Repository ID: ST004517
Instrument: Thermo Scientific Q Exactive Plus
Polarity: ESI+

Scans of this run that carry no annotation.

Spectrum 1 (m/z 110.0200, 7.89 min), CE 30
53.4519 35
56.5455 34
69.1113 100
97.4250 54

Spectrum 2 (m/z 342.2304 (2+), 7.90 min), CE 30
51.0694 9
68.0634 63
68.8790 10
73.0288 43
80.0547 37
86.0966 16
87.0442 16
89.0597 100
97.4232 32
102.0671 18
102.5439 10
115.0496 11
124.0807 16
132.1017 10
133.0858 77
146.0932 14
149.0238 18
155.1177 42
177.1126 54
183.1123 48
193.0493 97
193.1218 11
199.1245 26
200.5891 9
215.2420 10
221.1380 20
231.9156 11
243.1512 23
245.0332 10
296.1935 9
325.0679 12
325.7082 10
450.4615 11
630.3827 13
669.8781 10

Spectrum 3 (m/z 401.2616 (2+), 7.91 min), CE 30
58.0419 4
73.0288 15
73.0652 3
80.0547 13
87.0441 9
89.0597 100
90.0629 4
102.0675 11
124.0806 7
131.0703 2
133.0858 55
134.0892 3
146.0938 3
155.0989 5
177.1120 22
199.1252 12
199.6271 2
221.1384 16
221.6402 2
243.1514 9
265.1642 4
362.2224 2
384.2353 40
384.7370 15
392.7484 8
393.2500 3
503.3062 2
547.3319 3
591.3602 2

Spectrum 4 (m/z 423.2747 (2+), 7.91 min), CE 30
68.1465 14
73.0289 13
80.0548 8
86.0967 3
87.0441 22
89.0598 100
90.0631 3
97.4259 7
102.0676 11
103.0390 7
107.0702 3
124.0746 15
127.2579 3
131.0702 4
133.0858 56
134.0895 4
146.0939 6
155.0989 3
167.0707 17
177.1120 16
180.1019 94
199.1254 10
221.1388 12
243.1511 8
303.1705 77
340.2099 4
384.2354 31
384.7368 13
392.7483 11
393.2472 3
406.2495 4
456.4705 3
503.3036 4
772.4977 4
776.0704 3
784.4852 3

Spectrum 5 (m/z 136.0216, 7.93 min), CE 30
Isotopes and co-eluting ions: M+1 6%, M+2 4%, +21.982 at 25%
52.6297 28
72.8366 36
91.0537 31
106.4524 27
109.5015 31
136.0216 100

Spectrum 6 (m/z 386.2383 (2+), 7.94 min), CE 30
58.0420 5
59.0498 18
73.0289 16
73.0654 4
80.0548 16
87.0442 38
89.0598 100
90.0631 5
102.0675 13
103.0390 84
103.0754 15
113.0598 3
124.0806 9
131.0704 7
133.0859 60
134.0890 5
146.0938 4
147.0653 6
155.0993 7
177.1122 24
191.0918 3
199.1253 12
221.1387 20
221.6407 3
228.1277 3
229.6515 6
235.1174 4
243.1518 13
251.6655 3
265.1649 7
273.6775 3
369.2122 18
369.7149 7
377.7256 10
378.2264 5
547.3310 3

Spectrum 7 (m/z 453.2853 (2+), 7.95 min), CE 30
68.1289 10
73.0289 11
73.0655 4
80.0549 6
87.0442 100
89.0598 67
90.0631 3
97.4250 5
102.0678 5
103.0390 3
113.0597 4
117.0912 3
120.0817 2
131.0703 7
133.0860 38
134.0896 3
175.0962 3
177.1125 14
199.1250 3
201.1124 2
206.6316 4
207.6378 3
221.1393 4
228.6440 7
229.6521 4
243.1527 2
250.6568 5
272.6718 3
273.6789 3
316.6955 2
384.2354 2
435.7664 16
436.2684 9
694.4269 3
740.4607 2
772.4611 2

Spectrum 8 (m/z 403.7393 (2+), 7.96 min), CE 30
67.0160 6
73.0289 4
80.0550 5
87.0442 15
89.0598 100
90.0631 5
97.4230 16
99.5601 4
132.0842 4
133.0858 43
134.0892 4
144.0770 6
154.0858 4
166.0901 13
166.7510 3
175.0962 5
177.1124 16
188.1030 14
188.6043 3
210.1166 18
222.8912 3
232.1296 9
237.0739 3
254.1419 6
276.1556 4
386.2415 7
395.2265 25
395.7277 6
481.2579 4
525.2862 10
569.3142 21
570.3204 3
613.3402 26
614.3416 7
657.3687 14
658.3707 5

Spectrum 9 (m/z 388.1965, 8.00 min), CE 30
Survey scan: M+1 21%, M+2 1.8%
89.0602 100
103.0385 41
193.0490 38
237.0749 53
274.8636 36
340.1948 37
388.1952 54

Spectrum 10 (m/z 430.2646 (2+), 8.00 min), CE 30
68.2024 6
68.2063 10
73.0289 34
73.0655 5
80.0547 5
86.0965 5
87.0441 47
88.0757 15
89.0598 100
97.4241 9
102.0676 8
103.0390 59
103.0752 19
109.0573 5
129.0541 4
131.0698 10
133.0859 60
147.0650 5
147.1012 7
177.1124 16
199.1251 8
221.1380 10
239.1492 4
243.1511 5
250.6566 4
265.1657 4
382.2205 5
382.7207 4
385.2431 9
391.2245 5
404.2322 10
413.2765 4
413.7485 4
421.7511 4
422.2495 4
430.2645 19

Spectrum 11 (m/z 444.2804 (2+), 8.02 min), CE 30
67.7542 10
67.7584 8
68.6466 2
72.0812 2
73.0289 100
73.0658 2
74.0321 2
80.0544 2
86.0966 4
87.0442 58
89.0598 75
90.0631 3
91.0572 4
97.4214 7
97.4282 4
101.0597 56
103.0391 14
117.0554 3
117.0913 4
131.0705 8
133.0858 45
161.0801 3
167.0557 2
177.1123 16
199.1248 3
205.1063 4
221.1386 7
283.1738 2
359.0274 5
369.2126 4
371.2299 12
399.2233 13
406.2512 3
427.2545 21
435.7655 4
772.4635 3

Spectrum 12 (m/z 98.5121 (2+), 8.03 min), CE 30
53.0391 12
55.0549 18
56.9429 9
68.9905 21
70.0659 10
71.0497 12
72.9375 18
79.0544 30
81.0702 100
87.0042 24
88.0041 8
96.0090 9
97.0098 6
98.5123 7
113.9636 14
115.9649 7
131.9740 8

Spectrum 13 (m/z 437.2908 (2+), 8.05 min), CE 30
68.1267 5
68.1307 6
73.0290 5
73.0654 5
80.0549 2
87.0442 39
89.0598 100
90.0633 3
97.4222 6
102.0674 4
103.0391 24
109.0571 3
115.5361 2
117.0914 3
124.0351 2
130.0868 3
131.0703 5
133.0859 51
134.0900 3
175.0968 5
177.1126 18
199.1254 3
219.1225 2
221.1387 7
350.0672 3
406.2505 2
411.2167 2
419.7366 2
428.7750 3
443.0012 2
465.0105 3
772.4346 2
811.4926 10
812.4942 5
828.5148 13
829.5258 4

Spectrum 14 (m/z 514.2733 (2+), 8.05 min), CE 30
84.0447 35
86.0966 55
101.0709 59
104.0529 99
120.0808 40
129.0656 9
136.0757 82
146.0604 9
148.0757 21
158.0926 15
175.1192 30
181.0973 13
190.0971 16
196.1446 14
197.1282 14
214.1554 9
222.0949 42
267.1165 100
268.1191 10
292.1301 16
295.1124 39
305.1606 17
322.1881 17
358.2162 15
367.2231 14
423.1703 32
492.2925 68
493.2951 16
514.2727 62
536.2535 11
605.3776 47
606.3777 20
733.4335 67
734.4381 22
896.4968 18
897.4972 10

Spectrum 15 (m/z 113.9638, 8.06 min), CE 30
63.7853 73
70.2138 100

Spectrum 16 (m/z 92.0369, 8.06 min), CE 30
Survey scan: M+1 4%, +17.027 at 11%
52.0189 46
81.0828 29
89.0023 100
89.1177 26

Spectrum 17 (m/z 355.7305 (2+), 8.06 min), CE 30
58.0419 6
59.0498 24
67.8196 18
67.8235 7
73.0289 27
73.0653 4
80.0548 19
87.0442 18
89.0598 100
91.0573 4
97.4258 14
102.0676 19
102.5692 4
107.0704 4
113.5125 4
115.0756 3
117.0910 9
124.0808 9
133.0860 55
134.0894 4
134.3923 3
146.0928 4
155.0992 7
177.1121 29
199.1252 10
199.6273 4
213.9263 3
221.1382 15
283.1744 4
318.1958 8
339.2370 12
347.2220 4
347.2663 3
372.9484 3
415.2493 4
635.9155 3

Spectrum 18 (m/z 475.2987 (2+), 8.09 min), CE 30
70.0658 5
73.0289 8
80.0547 6
86.0967 4
87.0442 100
88.0474 5
89.0598 82
97.4223 11
97.4290 4
102.0677 3
103.0389 4
107.0707 3
113.0596 8
117.0910 6
120.0813 3
131.0703 7
133.0860 48
134.0897 4
175.0969 4
177.1122 18
199.1254 4
221.1383 8
228.6438 10
229.6521 4
243.1521 4
250.6572 6
251.6645 4
265.1636 3
273.6769 6
283.1777 3
284.1779 3
294.6824 3
448.7765 6
457.7806 17
458.2877 11
694.4184 3

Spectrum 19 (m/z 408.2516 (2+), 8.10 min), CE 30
58.0420 3
59.0498 14
73.0289 18
73.0652 4
80.0548 15
87.0442 32
89.0598 100
90.0631 6
102.0676 12
103.0390 83
103.0753 11
124.0807 6
131.0703 7
133.0859 59
134.0890 4
146.0939 4
147.0651 7
155.0991 7
175.0970 4
177.1122 22
191.0916 3
199.1254 9
199.6270 3
207.6389 6
221.1385 19
229.6516 5
235.1179 4
236.6413 4
243.1519 12
251.6653 5
265.1644 5
391.2251 14
391.7253 5
399.7388 13
400.2399 5
547.3303 3

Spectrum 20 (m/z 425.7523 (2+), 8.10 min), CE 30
73.0290 5
73.0652 3
87.0441 17
89.0598 100
90.0630 7
99.5597 4
131.0699 3
133.0860 53
134.0890 6
144.0769 6
166.0900 13
175.0955 3
177.1121 19
178.1153 5
188.1032 17
188.6038 3
210.1167 16
221.1384 4
222.1427 4
232.1292 9
232.6313 3
254.1424 5
276.1559 5
283.1750 4
408.2546 7
417.2388 33
417.7419 11
525.2869 9
569.3160 15
613.3397 23
614.3419 8
657.3659 25
658.3698 9
701.3942 15
702.3958 6
745.4186 4

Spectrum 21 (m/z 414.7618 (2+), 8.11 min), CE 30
58.0419 4
73.0289 16
73.0652 3
80.0547 13
87.0441 13
89.0597 100
90.0630 3
102.0675 12
103.0389 3
107.0703 2
124.0805 6
131.0701 3
133.0858 56
134.0891 2
146.0935 2
155.0991 7
177.1120 25
199.1252 12
221.1384 15
221.6402 2
243.1515 6
265.1647 3
406.2487 8
406.7505 3
547.3303 2
591.3589 2

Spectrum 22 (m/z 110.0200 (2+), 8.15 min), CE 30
52.1421 16
57.4335 14
61.4004 14
68.0106 100
69.5239 17
73.3775 14
83.8254 13
92.9913 12
94.6814 14
97.4213 35
97.4275 26
120.6174 15
177.0756 17
177.1376 16
220.0730 14

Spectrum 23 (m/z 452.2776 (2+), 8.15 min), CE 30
67.9623 14
67.9662 9
73.0289 17
80.0548 14
87.0442 73
89.0597 100
97.4257 12
102.0676 6
103.0389 74
109.0575 8
124.0809 5
129.0553 9
131.0702 13
133.0859 59
147.0654 10
155.0986 5
175.0958 8
177.1123 24
191.0914 6
199.1257 6
221.1383 11
221.6384 5
229.6517 6
243.1506 9
251.6656 6
258.6549 5
265.1653 6
404.2325 11
412.7462 8
413.2483 5
413.7419 5
426.2467 13
434.7583 9
435.2551 7
443.7659 9
772.4463 5

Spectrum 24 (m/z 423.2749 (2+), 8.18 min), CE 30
73.0289 13
73.0654 3
80.0548 12
87.0442 15
89.0598 100
90.0631 6
97.4253 2
102.0676 10
103.0390 8
107.0703 3
124.0807 5
130.0865 2
131.0701 3
133.0859 58
134.0895 4
146.0939 2
155.0993 4
177.1122 22
199.1252 9
207.6394 2
221.1386 15
229.6514 2
243.1518 9
251.6645 3
265.1655 4
283.1749 3
384.2350 3
406.2488 29
406.7506 11
414.7620 9
415.2634 5
591.3587 3
608.3848 2
635.3808 2

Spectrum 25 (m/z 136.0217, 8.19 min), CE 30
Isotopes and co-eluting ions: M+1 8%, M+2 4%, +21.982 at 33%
104.1581 48
136.0218 100

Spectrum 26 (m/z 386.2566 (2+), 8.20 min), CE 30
58.0421 3
59.0498 6
70.0656 5
73.0288 21
80.0548 21
80.0591 4
86.0964 4
87.0443 18
89.0598 100
102.0675 15
103.0390 4
124.0807 8
133.0859 63
149.0234 4
155.0991 8
177.1120 28
193.0495 19
199.1253 12
215.1368 3
215.7919 4
221.1387 18
228.1465 3
243.1511 14
243.6512 5
250.1597 3
251.6658 5
265.1644 4
340.2096 43
340.7107 7
369.2298 25
369.7292 5
377.7448 4
438.9625 3
459.2805 3
757.1252 3
771.9520 4

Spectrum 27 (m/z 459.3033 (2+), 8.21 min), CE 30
73.0289 11
73.0652 4
80.0546 4
85.0285 3
86.0967 2
87.0441 36
89.0598 100
90.0633 4
97.4235 12
101.0599 2
102.0676 2
103.0389 19
117.0910 3
131.0703 7
133.0858 52
134.0893 3
145.0497 2
147.0647 3
175.0957 3
177.1124 19
180.1024 10
199.1249 3
221.1388 6
303.1710 8
428.2616 3
441.7491 2
450.7909 7
855.5138 10
856.5142 4
872.5441 14
873.5455 10

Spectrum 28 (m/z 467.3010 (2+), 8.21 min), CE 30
73.0288 13
73.0653 3
80.0548 11
84.0448 3
87.0441 27
89.0598 100
90.0631 5
102.0676 5
103.0392 9
110.0715 8
117.0910 3
124.0807 3
131.0705 5
133.0858 56
134.0897 4
155.0991 5
156.0770 13
175.0975 3
177.1121 20
199.1253 3
221.1387 12
229.6520 5
243.1520 8
251.6632 6
265.1647 4
324.1050 3
403.5839 3
428.2618 27
428.7637 9
429.2635 3
436.7745 12
437.2766 9
450.2798 3
576.7727 3
872.5332 4
887.5093 3

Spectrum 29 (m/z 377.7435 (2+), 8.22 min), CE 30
55.0547 3
58.0419 10
59.0498 7
69.1343 8
73.0288 29
73.0651 4
80.0548 21
84.0812 3
86.0965 4
87.0441 16
89.0598 100
90.0633 4
97.4227 3
102.0673 15
103.0387 3
124.0807 4
131.0702 4
133.0858 60
134.0893 4
146.0933 4
155.0992 9
164.1045 5
177.1120 39
199.1249 24
199.6276 4
221.1384 31
221.6410 4
228.1459 4
243.1515 11
243.6523 5
258.6990 3
265.1643 4
340.2081 8
340.7093 3
393.5244 3
553.3306 3

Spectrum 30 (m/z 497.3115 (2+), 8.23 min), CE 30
73.0289 12
73.0652 3
80.0548 6
87.0442 100
88.0479 3
89.0598 66
90.0631 3
97.4221 7
102.0675 8
113.0597 5
117.0911 4
124.0810 5
131.0702 9
133.0858 41
157.0861 2
175.0966 6
177.1123 14
199.1250 2
206.6314 4
207.6384 3
219.1233 3
221.1388 9
228.6441 7
229.6517 5
250.6570 7
251.1579 2
251.6647 4
272.6689 2
273.6763 3
294.6837 3
470.7889 3
479.7948 16
480.2994 4
738.4420 2
